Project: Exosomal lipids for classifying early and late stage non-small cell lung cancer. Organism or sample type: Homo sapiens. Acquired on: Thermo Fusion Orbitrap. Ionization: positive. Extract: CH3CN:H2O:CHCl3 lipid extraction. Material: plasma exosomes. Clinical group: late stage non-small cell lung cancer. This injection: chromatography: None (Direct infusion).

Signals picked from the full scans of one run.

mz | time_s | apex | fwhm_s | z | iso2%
524.379 | 365 | 4.6e4 | 59 | - | -
433.331 | 365 | 4.5e4 | 49 | - | -
812.612 | 365 | 4.3e4 | 103 | - | -
464.146 | 365 | 4.0e4 | 49 | - | -
470.332 | 365 | 3.9e4 | 54 | - | -
284.331 | 365 | 3.6e4 | 49 | - | -
686.200 | 370 | 4.9e4 | 81 | - | -
747.629 | 376 | 7.6e4 | 54 | - | -
602.375 | 376 | 4.9e4 | 156 | - | -
316.285 | 376 | 4.8e4 | 54 | - | -
533.457 | 381 | 5.1e4 | 119 | - | -
641.493 | 381 | 4.7e4 | 81 | - | -
514.322 | 381 | 4.3e4 | 124 | - | -
242.284 | 387 | 5.2e4 | 54 | - | -
638.572 | 387 | 4.6e4 | 97 | - | -
296.258 | 387 | 4.4e4 | 156 | - | -
696.607 | 387 | 4.0e4 | 59 | - | -
1018.971 | 392 | 6.4e4 | 172 | - | -
311.314 | 392 | 4.5e4 | 108 | - | -
230.175 | 397 | 4.1e4 | 76 | - | -
582.416 | 403 | 5.0e4 | 75 | - | -
739.650 | 403 | 5.0e4 | 167 | - | -
1213.884 | 403 | 4.2e4 | 65 | - | -
626.442 | 403 | 3.9e4 | 32 | - | -
300.199 | 414 | 5.7e4 | 178 | - | -
756.554 | 414 | 4.8e4 | 108 | - | -
903.741 | 414 | 3.9e4 | 65 | - | -
854.584 | 419 | 3.9e4 | 70 | - | -
878.809 | 424 | 7.3e4 | 237 | - | -
1001.791 | 424 | 6.3e4 | 151 | - | -
882.760 | 424 | 5.5e4 | 205 | - | -
734.570 | 424 | 5.4e4 | 124 | - | -
995.986 | 424 | 5.2e4 | 54 | - | -
524.371 | 424 | 5.0e4 | 54 | - | -
597.092 | 424 | 4.8e4 | 75 | - | -
305.288 | 424 | 4.1e4 | 65 | - | -
812.615 | 430 | 5.6e4 | 86 | - | -
847.758 | 430 | 4.8e4 | 129 | - | -
377.266 | 430 | 4.5e4 | 145 | - | -
584.356 | 430 | 4.3e4 | 97 | - | -
362.926 | 435 | 5.7e4 | 167 | - | -
762.592 | 435 | 5.0e4 | 205 | - | -
342.212 | 435 | 5.0e4 | 59 | - | -
781.555 | 435 | 4.8e4 | 135 | - | -
634.437 | 435 | 4.7e4 | 172 | - | -
1070.755 | 435 | 4.6e4 | 92 | - | -
650.432 | 435 | 4.6e4 | 156 | - | -
788.537 | 435 | 4.4e4 | 43 | - | -
444.317 | 435 | 4.3e4 | 119 | - | -
436.309 | 435 | 3.8e4 | 32 | - | -
301.141 | 435 | 3.8e4 | 81 | - | -
272.222 | 435 | 3.8e4 | 162 | - | -
334.235 | 435 | 3.7e4 | 75 | - | -
278.211 | 440 | 4.3e4 | 108 | - | -
616.773 | 446 | 5.1e4 | 48 | - | -
653.415 | 446 | 4.8e4 | 129 | - | -
801.552 | 446 | 4.0e4 | 81 | - | -
701.410 | 451 | 5.8e4 | 194 | - | -
452.278 | 451 | 4.7e4 | 75 | - | -
357.067 | 451 | 4.4e4 | 38 | - | -
811.669 | 451 | 4.1e4 | 97 | - | -
335.223 | 457 | 4.7e4 | 27 | - | -
386.275 | 457 | 4.0e4 | 151 | - | -
217.107 | 462 | 5.9e4 | 22 | - | -
1008.908 | 467 | 4.6e4 | 129 | - | -
696.607 | 467 | 4.5e4 | 27 | - | -
1214.074 | 473 | 6.6e4 | 38 | - | -
686.200 | 473 | 5.5e4 | 75 | - | -
522.437 | 473 | 4.5e4 | 32 | - | -
835.757 | 478 | 4.4e4 | 38 | - | -
687.548 | 484 | 4.2e4 | 108 | - | -
496.304 | 489 | 6.2e4 | 97 | - | -
606.406 | 489 | 5.5e4 | 173 | - | -
906.710 | 489 | 5.2e4 | 43 | - | -
503.377 | 489 | 5.1e4 | 38 | - | -
878.729 | 489 | 5.1e4 | 135 | - | -
600.394 | 489 | 4.5e4 | 162 | - | -
1214.236 | 494 | 6.3e4 | 32 | - | -
851.789 | 494 | 4.9e4 | 113 | - | -
448.350 | 500 | 4.4e4 | 118 | - | -
664.448 | 500 | 4.3e4 | 135 | - | -
634.876 | 511 | 7.6e4 | 237 | - | -
301.329 | 511 | 5.0e4 | 48 | - | -
310.201 | 511 | 4.2e4 | 151 | - | -
283.154 | 516 | 4.5e4 | 43 | - | -
300.202 | 521 | 7.0e5 | 199 | - | -
905.757 | 521 | 5.4e4 | 199 | - | -
521.424 | 521 | 4.5e4 | 27 | - | -
622.365 | 527 | 5.3e4 | 135 | - | -
477.398 | 527 | 3.9e4 | 43 | - | -
173.449 | 537 | 1.1e5 | 102 | - | -
580.442 | 537 | 6.2e4 | 108 | - | -
682.640 | 537 | 5.9e4 | 264 | - | -
374.238 | 537 | 5.9e4 | 86 | - | -
612.504 | 537 | 5.7e4 | 32 | - | -
534.312 | 537 | 5.6e4 | 65 | - | -
653.503 | 537 | 5.4e4 | 59 | - | -
430.088 | 537 | 5.4e4 | 216 | - | -
433.331 | 537 | 5.3e4 | 108 | - | -
559.472 | 537 | 4.8e4 | 75 | - | -
585.449 | 537 | 4.8e4 | 48 | - | -
379.249 | 537 | 4.4e4 | 140 | - | -
462.291 | 543 | 6.9e4 | 102 | - | -
313.201 | 543 | 6.2e4 | 118 | - | -
473.279 | 543 | 5.9e4 | 129 | - | -
490.286 | 543 | 4.9e4 | 70 | - | -
367.196 | 548 | 5.3e4 | 113 | - | -
650.396 | 548 | 4.6e4 | 48 | - | -
503.410 | 554 | 5.5e4 | 75 | - | -
734.570 | 554 | 4.4e4 | 54 | - | -
874.728 | 559 | 4.4e4 | 65 | - | -
418.265 | 564 | 7.2e4 | 102 | - | -
217.106 | 564 | 5.9e4 | 65 | - | -
365.303 | 564 | 5.2e4 | 70 | - | -
878.729 | 564 | 5.0e4 | 54 | - | -
444.317 | 564 | 4.5e4 | 54 | - | -
714.536 | 570 | 5.9e4 | 92 | - | -
209.081 | 570 | 5.6e4 | 75 | - | -
698.541 | 570 | 5.5e4 | 70 | - | -
610.540 | 570 | 5.1e4 | 81 | - | -
279.232 | 570 | 4.8e4 | 81 | - | -
312.290 | 570 | 4.4e4 | 27 | - | -
300.202 | 575 | 8.7e5 | 43 | - | -
812.616 | 575 | 6.3e4 | 151 | - | -
653.415 | 575 | 5.6e4 | 32 | - | -
624.468 | 575 | 5.1e4 | 32 | - | -
372.231 | 575 | 5.1e4 | 102 | - | -
666.391 | 575 | 5.1e4 | 97 | - | -
649.384 | 575 | 4.8e4 | 32 | - | -
337.329 | 575 | 4.6e4 | 22 | - | -
272.222 | 575 | 4.3e4 | 38 | - | -
354.337 | 581 | 1.8e5 | 38 | - | -
521.424 | 581 | 5.8e4 | 38 | - | -
995.986 | 581 | 5.3e4 | 108 | - | -
736.433 | 581 | 4.7e4 | 86 | - | -
611.767 | 586 | 4.7e4 | 48 | - | -
305.288 | 591 | 5.3e4 | 145 | - | -
207.102 | 591 | 4.8e4 | 38 | - | -
